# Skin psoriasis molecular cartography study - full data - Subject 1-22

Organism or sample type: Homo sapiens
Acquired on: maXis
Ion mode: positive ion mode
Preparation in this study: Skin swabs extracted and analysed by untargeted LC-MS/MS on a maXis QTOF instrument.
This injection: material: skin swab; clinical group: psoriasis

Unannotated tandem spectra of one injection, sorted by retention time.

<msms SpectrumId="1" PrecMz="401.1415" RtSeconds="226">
<moz>157.0851 313.1260 314.1292 315.1316 359.1361 401.1434</moz>
<height>8 100 15 4 8 94</height>
</msms>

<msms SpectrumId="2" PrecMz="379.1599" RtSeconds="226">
<moz>117.0901 118.0947 123.0829 127.0761 129.0163 133.0481 135.1028 157.0497 201.0709 217.0422 245.1121 291.1402 292.1521 293.1472</moz>
<height>100 11 10 13 12 15 79 100 24 13 25 53 11 15</height>
</msms>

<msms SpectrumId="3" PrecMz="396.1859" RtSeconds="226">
<moz>115.0408 117.0919 135.1001 157.0485 201.0806 204.0866 245.1014 246.1072 291.1447 292.1408 297.1111 303.0107 330.9952 376.2084</moz>
<height>14 51 22 15 8 9 14 12 100 23 11 10 8 13</height>
</msms>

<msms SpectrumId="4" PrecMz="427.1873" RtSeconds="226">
<moz>98.0583 137.0594 138.0641 162.0627 173.0818 175.0386 179.0704 234.1215 249.1215 267.1689 291.1363 292.1393 393.2644 427.1838</moz>
<height>30 100 27 10 11 9 47 11 37 10 46 19 12 57</height>
</msms>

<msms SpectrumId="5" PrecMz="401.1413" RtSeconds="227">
<moz>195.1022 205.0872 215.0800 276.0729 299.1107 300.0894 304.0660 304.9969 309.0545 313.1234 349.2114 383.1420 399.1725 401.1366</moz>
<height>8 8 9 9 10 8 8 11 8 100 7 10 8 85</height>
</msms>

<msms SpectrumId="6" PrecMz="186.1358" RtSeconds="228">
<moz>145.1102 163.1179 181.1255 181.9517 186.1331</moz>
<height>23 100 33 11 70</height>
</msms>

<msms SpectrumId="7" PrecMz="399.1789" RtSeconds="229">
<moz>171.1410 215.1417 247.0968 267.0532 291.0912 301.1346 321.9855 341.1198 359.1448 366.1844 373.1150 397.2401 399.1817</moz>
<height>26 27 21 19 13 35 6 40 30 11 26 23 100</height>
</msms>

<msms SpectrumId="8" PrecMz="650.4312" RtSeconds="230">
<moz>101.0568 131.0711 131.1057 133.0947 177.1109 236.1077 309.1897 341.1435 452.1840 503.0456 547.9625 633.3882 633.4132 650.4391</moz>
<height>5 5 7 7 16 5 5 8 6 5 7 5 9 100</height>
</msms>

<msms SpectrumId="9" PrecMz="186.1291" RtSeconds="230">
<moz>77.0084 97.9930 121.1046 127.1004 129.1047 163.1163 163.9428 164.1217 165.1119 177.0231 181.1274 182.1246 183.0404 186.1300</moz>
<height>10 9 8 15 9 100 9 7 8 7 29 9 10 75</height>
</msms>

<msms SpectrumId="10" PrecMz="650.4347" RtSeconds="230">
<moz>133.0886 178.1154 254.9931 259.0788 290.0168 395.1067 414.2752 501.1759 583.1393 633.4115 633.4738 634.4120 636.6898 650.4342</moz>
<height>25 8 9 10 7 7 7 8 10 15 7 7 8 100</height>
</msms>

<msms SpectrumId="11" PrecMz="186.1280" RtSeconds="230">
<moz>99.0604 101.0456 103.9010 109.1043 127.0919 145.1060 163.0733 163.1138 164.1212 177.0283 181.1259 186.1303</moz>
<height>9 9 10 10 15 33 7 100 8 5 23 44</height>
</msms>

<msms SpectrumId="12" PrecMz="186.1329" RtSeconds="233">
<moz>116.9657 145.1066 162.8736 163.1154 164.1152 165.1132 181.1242 186.1324</moz>
<height>5 19 7 100 21 7 43 52</height>
</msms>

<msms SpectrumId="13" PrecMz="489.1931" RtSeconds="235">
<moz>97.0649 133.0839 175.0349 221.1342 222.1429 241.0972 253.1136 267.0841 268.0956 293.1088 401.1777 402.1735 484.2645 489.1928</moz>
<height>12 20 10 9 10 12 11 9 10 12 100 14 10 75</height>
</msms>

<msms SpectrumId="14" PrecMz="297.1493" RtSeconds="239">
<moz>99.0827 141.0586 199.0866 211.0755 223.0807 227.2431 236.0858 237.0928 239.0712 251.1146 275.2478 279.1387 295.2049 297.1454</moz>
<height>35 17 13 19 17 15 15 14 16 30 12 16 55 100</height>
</msms>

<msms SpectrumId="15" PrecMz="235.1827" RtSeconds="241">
<moz>86.0972 108.9557 173.0654</moz>
<height>100 32 22</height>
</msms>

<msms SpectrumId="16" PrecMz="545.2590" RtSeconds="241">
<moz>89.0637 140.0638 163.0803 177.1098 231.0255 273.0645 319.0363 336.0769 387.9897 413.0830 463.2510 489.2008 501.0749 545.2568</moz>
<height>13 13 21 16 11 10 9 11 13 16 14 10 10 100</height>
</msms>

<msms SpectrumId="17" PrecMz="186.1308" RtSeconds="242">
<moz>97.0497 113.0455 127.0882 128.0952 145.1031 146.1096 163.1170 163.9413 163.9659 164.1072 164.9948 181.1260 182.1303 186.1336</moz>
<height>12 11 8 8 23 8 100 9 8 8 3 29 8 86</height>
</msms>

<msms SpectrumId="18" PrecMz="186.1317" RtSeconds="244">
<moz>75.0261 116.9521 127.0965 143.0936 145.1035 146.1050 147.1070 163.1148 181.1261 186.1310</moz>
<height>5 6 16 8 18 9 7 100 12 69</height>
</msms>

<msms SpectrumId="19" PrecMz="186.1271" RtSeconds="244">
<moz>77.0042 121.0647 127.0928 140.9958 145.1031 146.1056 163.1150 163.9422 165.1169 167.1101 181.0416 181.1236 182.1296 186.1294</moz>
<height>6 5 19 5 7 6 100 5 4 5 4 26 5 70</height>
</msms>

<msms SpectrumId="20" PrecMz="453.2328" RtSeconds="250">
<moz>117.0914 135.1029 139.0037 157.0474 183.0318 207.1560 245.1004 291.1411 292.1452 301.1167 320.1427 323.7018 451.1887 451.2813</moz>
<height>81 35 17 78 24 14 58 100 16 26 15 14 21 29</height>
</msms>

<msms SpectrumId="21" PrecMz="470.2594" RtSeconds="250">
<moz>117.0902 135.1032 155.0339 157.0482 201.0736 245.1029 247.1031 291.1415 292.1479 319.1330 363.1647 379.1978 453.2361 454.2367</moz>
<height>18 11 7 18 9 13 5 100 11 8 5 7 18 10</height>
</msms>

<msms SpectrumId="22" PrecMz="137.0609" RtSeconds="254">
<moz>136.0515 136.0737 137.0600</moz>
<height>10 6 100</height>
</msms>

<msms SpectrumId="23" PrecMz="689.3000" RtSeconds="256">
<moz>191.0690 237.0703 259.0011 261.1009 317.1791 387.2558 411.1198 414.1516 417.1307 429.1075 430.1308 455.1926 595.0871 689.2994</moz>
<height>2 1 3 2 4 2 2 1 2 2 1 1 2 100</height>
</msms>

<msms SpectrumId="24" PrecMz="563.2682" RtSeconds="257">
<moz>198.9943 215.0379 253.0567 314.1350 326.2361 341.0909 356.9735 368.1270 381.1891 429.0853 475.2115 505.2459 561.2489 563.2653</moz>
<height>10 6 12 11 6 5 7 10 7 8 5 6 9 100</height>
</msms>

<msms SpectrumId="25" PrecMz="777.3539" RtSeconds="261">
<moz>133.0864 173.0736 207.0643 212.9953 299.1716 311.0741 427.2042 434.1990 458.5196 473.1995 651.2869 689.3013 774.2249 777.3470</moz>
<height>1 1 1 1 1 2 1 1 1 1 1 2 1 100</height>
</msms>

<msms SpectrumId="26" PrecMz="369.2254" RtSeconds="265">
<moz>168.0341 177.1035 183.1272 192.1419 207.1414 264.0854 285.9412 324.9555 341.1394 354.9669 367.0253 367.2228 369.2266</moz>
<height>8 3 8 18 10 7 10 14 3 8 12 8 100</height>
</msms>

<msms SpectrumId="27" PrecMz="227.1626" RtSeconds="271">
<moz>151.0710 168.8621 181.0142 193.1633 196.0480 211.1367 211.1721 227.1620</moz>
<height>11 3 13 9 10 8 9 100</height>
</msms>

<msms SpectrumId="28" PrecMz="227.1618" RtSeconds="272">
<moz>97.9892 125.0711 137.0840 151.1359 167.9925 175.1415 182.0894 203.9950 204.0252 204.9641 205.0107 209.0382 211.1619 227.1606</moz>
<height>10 17 7 9 14 10 14 12 15 10 15 13 8 100</height>
</msms>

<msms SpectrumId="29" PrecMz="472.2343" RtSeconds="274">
<moz>137.0589 143.1121 161.0974 175.0959 231.0135 278.1500 294.1655 295.1602 336.1876 370.1476 387.1830 426.2319 445.0136 472.2351</moz>
<height>15 8 8 7 6 6 6 8 19 6 6 12 6 100</height>
</msms>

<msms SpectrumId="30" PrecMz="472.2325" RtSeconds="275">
<moz>137.0608 138.0618 151.0721 155.1177 161.0945 167.1138 177.0359 295.1746 331.1036 411.0223 412.2365 413.3150 426.2125 472.2331</moz>
<height>32 6 7 8 7 6 8 11 6 7 9 5 5 100</height>
</msms>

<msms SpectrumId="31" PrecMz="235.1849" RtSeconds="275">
<moz>86.0966 87.1022 218.1020</moz>
<height>100 27 22</height>
</msms>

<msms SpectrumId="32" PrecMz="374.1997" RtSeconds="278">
<moz>118.0854 137.0603 137.0952 163.0726 164.0811 177.0884 179.0704 180.0763 219.0985 223.0749 230.0127 266.9653 311.1834 372.2596</moz>
<height>11 100 11 81 41 9 64 12 15 11 3 14 11 21</height>
</msms>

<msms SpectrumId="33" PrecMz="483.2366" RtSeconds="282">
<moz>244.9062 261.1570 279.0887 285.1221 357.1872 368.9846 381.1880 427.2369 464.0698 467.2455 480.2767 481.2695 481.2993 483.2383</moz>
<height>10 10 9 7 7 13 9 11 7 10 7 5 9 100</height>
</msms>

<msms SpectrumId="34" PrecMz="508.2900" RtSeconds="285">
<moz>135.1027 137.0618 163.0758 164.0826 179.0719 221.1135 339.1596 357.1723 358.1728 450.0844 491.2667 492.2614 508.2890</moz>
<height>13 4 100 9 4 6 7 5 3 3 13 9 4</height>
</msms>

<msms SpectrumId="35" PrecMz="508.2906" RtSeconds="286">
<moz>137.0615 163.0748 164.0786 165.0936 179.0714 357.1640 491.2594 492.2621 508.2841</moz>
<height>12 100 13 6 9 4 7 5 3</height>
</msms>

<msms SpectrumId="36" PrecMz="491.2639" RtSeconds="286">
<moz>89.0636 135.1039 137.0602 138.0618 163.0760 164.0762 165.0831 179.0715 221.1161 256.9736 313.1728</moz>
<height>3 10 15 6 100 5 4 12 3 4 3</height>
</msms>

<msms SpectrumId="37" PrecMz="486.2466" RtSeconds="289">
<moz>99.0544 105.0683 137.0594 172.1308 173.0764 177.1125 178.0907 210.1218 249.1178 308.1800 350.1922 362.0915 443.1510 486.2456</moz>
<height>15 32 26 13 24 26 12 13 16 25 24 14 14 100</height>
</msms>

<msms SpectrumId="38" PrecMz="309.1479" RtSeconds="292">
<moz>107.0491 117.0894 161.0546 164.0740 168.0560 171.0831 174.0729 189.1067 195.0809 221.0551 235.0726 259.1001 293.1751 309.1515</moz>
<height>10 8 14 9 11 10 8 8 8 8 9 7 9 100</height>
</msms>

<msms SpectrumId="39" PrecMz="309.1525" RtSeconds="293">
<moz>153.0785 161.0607 162.0687 185.0942 191.0257 193.1476 195.0845 207.1132 236.0792 253.0820 267.1322 291.1285 293.1013 309.1493</moz>
<height>11 23 11 7 7 8 7 7 6 8 6 8 7 100</height>
</msms>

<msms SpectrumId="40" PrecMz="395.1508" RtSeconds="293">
<moz>113.0926 191.1080 225.0206 227.9985 271.1433 306.9947 310.1967 313.2062 334.2176 393.1264 395.1469</moz>
<height>11 9 6 7 4 5 8 7 6 18 100</height>
</msms>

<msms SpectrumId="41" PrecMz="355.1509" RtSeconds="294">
<moz>98.1038 107.0504 131.0448 137.0600 157.0994 161.0505 173.0922 177.0910 179.0665 191.1450 223.1322 251.0482 270.0676 331.3000</moz>
<height>15 25 28 64 29 21 38 100 78 19 13 21 20 17</height>
</msms>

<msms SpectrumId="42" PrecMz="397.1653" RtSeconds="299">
<moz>137.0618 138.0570 179.0756 195.1000 247.1398 298.9471 307.9217 351.2216 395.1449 395.2398 397.1616</moz>
<height>12 6 6 5 5 4 3 7 100 4 10</height>
</msms>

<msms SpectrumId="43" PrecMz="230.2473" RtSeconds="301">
<moz>180.1100 230.2476</moz>
<height>3 100</height>
</msms>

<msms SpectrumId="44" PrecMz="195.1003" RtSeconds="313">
<moz>167.0695 168.0732 170.9204</moz>
<height>100 17 4</height>
</msms>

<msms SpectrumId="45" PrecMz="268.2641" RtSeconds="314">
<moz>82.0299 109.1013 268.2607</moz>
<height>19 21 100</height>
</msms>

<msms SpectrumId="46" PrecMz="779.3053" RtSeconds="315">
<moz>177.1162 179.0704 286.2823 355.1490 356.1571 373.1684 374.1705 385.1631 396.0926 407.1451 437.1937 438.1942 477.2972 779.3039</moz>
<height>4 12 3 3 3 5 4 3 4 7 26 7 3 100</height>
</msms>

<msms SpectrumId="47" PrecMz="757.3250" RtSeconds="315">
<moz>137.0588 163.0731 177.0886 179.0699 180.0823 189.0932 355.1534 356.1528 367.1523 368.1504 373.1645 385.1685 386.1783 437.1907</moz>
<height>47 15 17 100 10 13 43 19 36 10 14 19 11 8</height>
</msms>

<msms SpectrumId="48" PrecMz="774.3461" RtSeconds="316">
<moz>137.0579 177.0886 179.0687 181.0698 189.0901 217.0811 355.1525 367.1535 373.1674 374.1633 385.1659 415.2159 437.1880 774.3513</moz>
<height>25 22 86 15 27 15 77 31 100 44 32 11 28 38</height>
</msms>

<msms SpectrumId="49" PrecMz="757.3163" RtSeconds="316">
<moz>137.0587 163.0872 164.0784 177.0882 179.0681 189.0904 355.1514 356.1390 367.1530 373.1629 374.1584 385.1692 386.1702 425.0565</moz>
<height>50 10 9 27 100 22 80 14 68 40 14 26 16 10</height>
</msms>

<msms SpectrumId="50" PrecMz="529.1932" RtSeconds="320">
<moz>93.0273 177.1152 225.0781 233.1716 240.2056 271.0800 281.1043 282.1017 299.1129 382.3170 423.0116 456.1887 501.1465 529.1919</moz>
<height>7 7 15 7 8 22 30 9 20 7 7 8 7 100</height>
</msms>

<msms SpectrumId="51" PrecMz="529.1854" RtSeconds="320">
<moz>95.0849 119.0491 133.0870 213.0462 271.0755 272.0814 281.0966 299.1089 330.1638 455.2792 513.1748 526.1949 527.0966 529.1886</moz>
<height>9 7 6 10 29 7 28 7 6 6 11 6 7 100</height>
</msms>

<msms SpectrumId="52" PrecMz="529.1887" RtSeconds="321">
<moz>133.0857 197.0328 243.1605 249.1132 271.0788 281.1054 282.0941 422.4514 441.1362 479.2250 491.2331 510.2248 513.3310 529.1856</moz>
<height>18 14 13 13 82 76 11 27 30 23 11 10 20 100</height>
</msms>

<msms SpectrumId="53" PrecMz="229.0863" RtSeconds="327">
<moz>151.0404 194.9824 204.9673 229.0880</moz>
<height>15 9 7 100</height>
</msms>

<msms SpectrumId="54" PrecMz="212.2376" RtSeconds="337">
<moz>97.0737 109.1046 165.1482 177.1233 212.2393</moz>
<height>11 11 3 8 100</height>
</msms>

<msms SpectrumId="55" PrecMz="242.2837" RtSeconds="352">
<moz>240.7037 242.2828</moz>
<height>4 100</height>
</msms>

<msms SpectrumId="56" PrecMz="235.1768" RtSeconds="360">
<moz>86.0987 179.1141</moz>
<height>100 60</height>
</msms>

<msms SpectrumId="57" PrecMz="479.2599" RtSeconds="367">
<moz>177.1104 181.0237 240.2377 245.2346 303.2397 404.2786 417.2239 431.2007 477.3138 479.2618</moz>
<height>13 11 10 6 5 11 8 11 6 100</height>
</msms>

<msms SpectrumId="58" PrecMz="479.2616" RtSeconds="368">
<moz>133.0882 167.0484 223.1198 273.1197 283.1014 286.0846 291.1967 325.1364 432.2925 477.2492 479.2608</moz>
<height>12 12 8 9 11 13 11 8 4 8 100</height>
</msms>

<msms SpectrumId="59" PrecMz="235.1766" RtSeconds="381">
<moz>86.0968 194.0501 194.9388 212.9570 212.9929 213.9936 229.9967</moz>
<height>100 22 17 23 17 14 16</height>
</msms>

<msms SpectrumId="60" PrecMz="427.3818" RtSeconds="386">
<moz>324.3251 325.3286 427.3869</moz>
<height>100 22 23</height>
</msms>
